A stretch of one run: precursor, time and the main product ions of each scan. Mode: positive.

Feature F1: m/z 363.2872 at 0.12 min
Large, 20-100% at m/z 90.9772 158.9637 363.2880.
Small, 0-20% at m/z 80.9484 89.0603 164.9201 237.0716.

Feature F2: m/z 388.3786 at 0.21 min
Large, 20-100% at m/z 89.0602 133.0859.
Small, 0-20% at m/z 116.9684 177.1120 195.0362 384.0395.

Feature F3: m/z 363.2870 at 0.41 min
Large, 20-100% at m/z 90.9773 363.2869.
Small, 0-20% at m/z 80.9485 89.0603 92.1056 158.9634 164.9197 180.1821.

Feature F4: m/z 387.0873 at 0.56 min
Large, 20-100% at m/z 294.0706 310.0477 387.0870.
Small, 0-20% at m/z 89.0601 111.0809 114.0600 132.0703 158.0859 169.0652 186.0495 201.0368 202.1117 233.0086 262.0799 278.0756 287.1277.

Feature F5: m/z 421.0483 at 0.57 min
Large, 20-100% at m/z 294.0705 421.0477.
Small, 0-20% at m/z 87.0447 89.0603 99.0445 111.0445 133.0859 155.0697 169.0646 177.1119 186.0495 201.0367 233.0085 235.0948 236.0990 262.0799 278.0757 310.0475.

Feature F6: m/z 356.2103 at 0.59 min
Large, 20-100% at m/z 127.0867 152.1069 168.0767 250.1548 286.1315.
Small, 0-20% at m/z 83.0863 89.0602 109.0650 113.0714 142.0976 150.0913 152.0559 154.0974 170.0924 195.1492 204.0533 206.1651 214.1180 222.1607 238.1547 268.1654 315.1430 356.2098.

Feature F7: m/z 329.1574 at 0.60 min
Large, 20-100% at m/z 98.9847 329.1573.
Small, 0-20% at m/z 79.0550 81.0706 89.0603 93.0704 97.0653 107.0859 111.0807 115.0757 116.9952 125.0598 139.0386 141.0904 143.0704 155.1183 174.9922 176.9895 183.1012 198.1233 231.1587 253.1406 255.1806 297.1320.

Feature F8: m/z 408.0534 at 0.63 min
Large, 20-100% at m/z 135.0804 209.1170 223.1326 408.0529.
Small, 0-20% at m/z 89.0603 107.0494 161.0959 330.0103 331.0135.

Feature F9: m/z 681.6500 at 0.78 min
Large, 20-100% at m/z 100.1125 364.3570 381.3836 645.6271.
Small, 0-20% at m/z 83.0861 92.1055 117.1388 145.0805 184.0746 186.0774 198.8827 238.8789 306.8821 381.3356 400.6774.

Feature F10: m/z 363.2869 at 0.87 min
Large, 20-100% at m/z 164.9203 322.2697 363.2872.
Small, 0-20% at m/z 80.9482 89.0601 90.9771 127.0572 158.9632 169.9001 189.1285 212.8810 294.8757.

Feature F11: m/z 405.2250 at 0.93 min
Large, 20-100% at m/z 405.2215.
Small, 0-20% at m/z 80.9486 116.0689 135.0804 164.8904 164.9203 219.8302 223.1317 328.0128.

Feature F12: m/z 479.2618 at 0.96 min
Large, 20-100% at m/z 479.2605.
Small, 0-20% at m/z 88.0764 140.1167 172.8092 402.0554.

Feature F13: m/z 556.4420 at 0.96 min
Large, 20-100% at m/z 479.0904.
Small, 0-20% at m/z 89.0603 92.1056 133.0859 184.0340 185.0400 186.0452 217.0151 260.0650 261.0700 294.0493 369.0753 370.0778 447.1197 450.5493 478.0873 480.0872.

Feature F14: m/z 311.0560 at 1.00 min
Large, 20-100% at m/z 294.0528 311.0555.
Small, 0-20% at m/z 81.0705 83.0862 93.0709 107.0862 121.1007 164.1673 164.9205 184.2336 185.0420 186.0495 229.1030 278.2650 279.1651 283.1675.

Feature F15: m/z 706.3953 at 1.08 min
Large, 20-100% at m/z 135.0804 184.0731 223.1326 325.1796 507.2753.
Small, 0-20% at m/z 86.0973 89.0601 107.0493 119.8859 124.9172 147.0796 173.0961 191.1062 241.0707 299.9135 631.0528.

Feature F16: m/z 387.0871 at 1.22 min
Large, 20-100% at m/z 168.0527 261.0728 262.0804 370.0844 387.0867.
Small, 0-20% at m/z 88.0759 92.1111 124.0755 149.0577 151.0499 166.0612 167.0448 169.0603 184.0343 236.0664 256.2549 292.0352 295.6797 299.2027 369.2802.

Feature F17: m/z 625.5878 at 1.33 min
Large, 20-100% at m/z 307.3105 308.2945 325.3205.
Small, 0-20% at m/z 95.0524 211.1415 518.7649 519.5377 528.4113 550.3461 589.5660 620.7473.

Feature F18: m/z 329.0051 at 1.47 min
Large, 20-100% at m/z 98.9846.
Small, 0-20% at m/z 116.9949 129.0182 174.9921 176.9885 187.1117 213.1268 268.2627 269.1902.

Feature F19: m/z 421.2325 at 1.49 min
Large, 20-100% at m/z 146.9816 221.0551 321.1434 404.0468 421.2311.
Small, 0-20% at m/z 80.9485 90.9774 111.0348 121.0640 134.0965 158.9637 171.1381 172.1413 203.0443 216.9223 262.0807.

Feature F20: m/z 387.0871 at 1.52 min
Large, 20-100% at m/z 261.0731 262.0811 370.0839 387.0870.
Small, 0-20% at m/z 88.0765 99.0444 184.0346 200.0293 228.0932 229.0999 260.0647 278.0774 280.7084 283.7316 292.0367 299.1998 309.0398 344.8058 369.2805.

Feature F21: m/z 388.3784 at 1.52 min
Large, 20-100% at m/z 89.0603 133.0859 371.0876.
Small, 0-20% at m/z 80.9485 116.9683 177.1119 184.8887 194.9353 195.0364 232.9223 261.0696 262.0793 263.0826 312.3271 327.2050 371.2243.

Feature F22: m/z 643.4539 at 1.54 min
Large, 20-100% at m/z 301.1409 365.3027.
Small, 0-20% at m/z 99.9671 179.1766 243.9162 254.9315.

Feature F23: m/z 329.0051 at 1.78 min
Large, 20-100% at m/z 98.9847 187.1117.
Small, 0-20% at m/z 116.9951 129.0185 157.0137 171.0804 174.9922 176.9891 199.1122 213.1268 227.1435 269.1896 311.2947 312.2975.

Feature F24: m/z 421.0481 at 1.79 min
Large, 20-100% at m/z 90.9771 171.1381 404.0457 421.0477.
Small, 0-20% at m/z 80.9483 158.9639 172.1414 260.0645 261.0725 262.0801 296.0439 324.9930 326.0001 333.3993.

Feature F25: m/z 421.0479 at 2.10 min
Large, 20-100% at m/z 171.1381 404.0464 421.0486.
Small, 0-20% at m/z 80.9488 90.9772 92.1042 96.9530 147.9161 149.8279 158.9643 172.1414 184.0350 200.0288 216.9223 228.0934 260.0648 261.0726 262.0793 295.0340 296.0425 309.0425 312.7576.

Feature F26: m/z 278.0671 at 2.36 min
Large, 20-100% at m/z 154.0776 186.0497 278.0669.
Small, 0-20% at m/z 89.0599 109.0109 185.0417 219.8079 240.0500 260.0662 260.2361.

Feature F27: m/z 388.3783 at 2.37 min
Large, 20-100% at m/z 89.0604 116.9683 133.0858.
Small, 0-20% at m/z 98.8518 161.1318 177.1121 195.0358 210.9990 245.8252 345.3172.

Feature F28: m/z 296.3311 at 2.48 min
Large, 20-100% at m/z 184.0190 296.3309.
Small, 0-20% at m/z 80.9488 82.1166 88.0763 166.0087 240.0817 280.1598.

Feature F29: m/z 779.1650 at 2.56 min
Large, 20-100% at m/z 103.0757 554.0094.
Small, 0-20% at m/z 87.0851 98.0610 168.1260 184.0721 370.1111 442.4712 607.2996 744.3605 774.5043.

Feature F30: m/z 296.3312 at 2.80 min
Large, 20-100% at m/z 184.0191 296.3310.
Small, 0-20% at m/z 80.9480 86.0604 88.0763 90.9772 98.0608 107.8459 166.0084 225.9809 240.0813.

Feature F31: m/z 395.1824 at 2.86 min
Large, 20-100% at m/z 395.1819.
Small, 0-20% at m/z 90.8952 316.3896.

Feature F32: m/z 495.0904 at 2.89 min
Large, 20-100% at m/z 478.0870 495.0892.
Small, 0-20% at m/z 78.0120 112.9084 128.0511 133.0647 178.9401 259.0429 260.0666 306.9590 309.0409 369.0761 370.0817 478.0192.

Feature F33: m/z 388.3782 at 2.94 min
Large, 20-100% at m/z 89.0603 116.9683 133.0858.
Small, 0-20% at m/z 177.1124 195.0347 371.2262.

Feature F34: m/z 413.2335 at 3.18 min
Large, 20-100% at m/z 189.0162 301.1069 301.1406.
Small, 0-20% at m/z 90.9771 91.9365 171.0047 188.9829 242.0935 311.1888.

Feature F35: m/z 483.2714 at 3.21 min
Large, 20-100% at m/z 483.2698.
Small, 0-20% at m/z 80.9485 89.0602 90.9772 105.9214 133.0859 161.8632 220.9344 240.2493.

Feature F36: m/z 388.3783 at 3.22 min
Large, 20-100% at m/z 89.0603 116.9682 133.0856.
Small, 0-20% at m/z 77.9780 80.9490 130.8984 177.1119 189.8208 193.9427 194.9329 195.0369 226.2652 370.7459.

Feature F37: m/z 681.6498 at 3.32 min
Large, 20-100% at m/z 100.1126 364.3568 381.3829 645.6279.
Small, 0-20% at m/z 248.9875 359.7293 360.9495 666.0422.

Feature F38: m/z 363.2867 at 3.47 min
Large, 20-100% at m/z 90.9772 322.2708 363.2866.
Small, 0-20% at m/z 77.0093 80.9481 89.0601 120.9490 158.9639 239.0085 321.2409.

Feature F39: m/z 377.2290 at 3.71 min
Large, 20-100% at m/z 156.1380.
Small, 0-20% at m/z 100.0763 178.0374.

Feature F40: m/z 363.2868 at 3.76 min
Large, 20-100% at m/z 90.9772 322.2717 363.2865.
Small, 0-20% at m/z 80.9487 89.0603 133.0863 149.0231 158.9641 164.9202 212.0197 321.2411 353.4208.

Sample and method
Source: Homo sapiens
MS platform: Exactive (Thermo Scientific)
Study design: Human hepatoma HepG2 cells were treated with palmitate to model lipotoxicity and selective insulin resistance. Lipid profiles of untreated and palmitate-treated cells were compared by LC-MS lipidomics.
Extract: chloroform/methanol
Treatment: untreated control
Material: hepatoma cells
Strain: HepG2
Dataset: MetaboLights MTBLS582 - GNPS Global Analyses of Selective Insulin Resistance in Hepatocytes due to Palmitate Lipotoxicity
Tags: Homo sapiens
MassIVE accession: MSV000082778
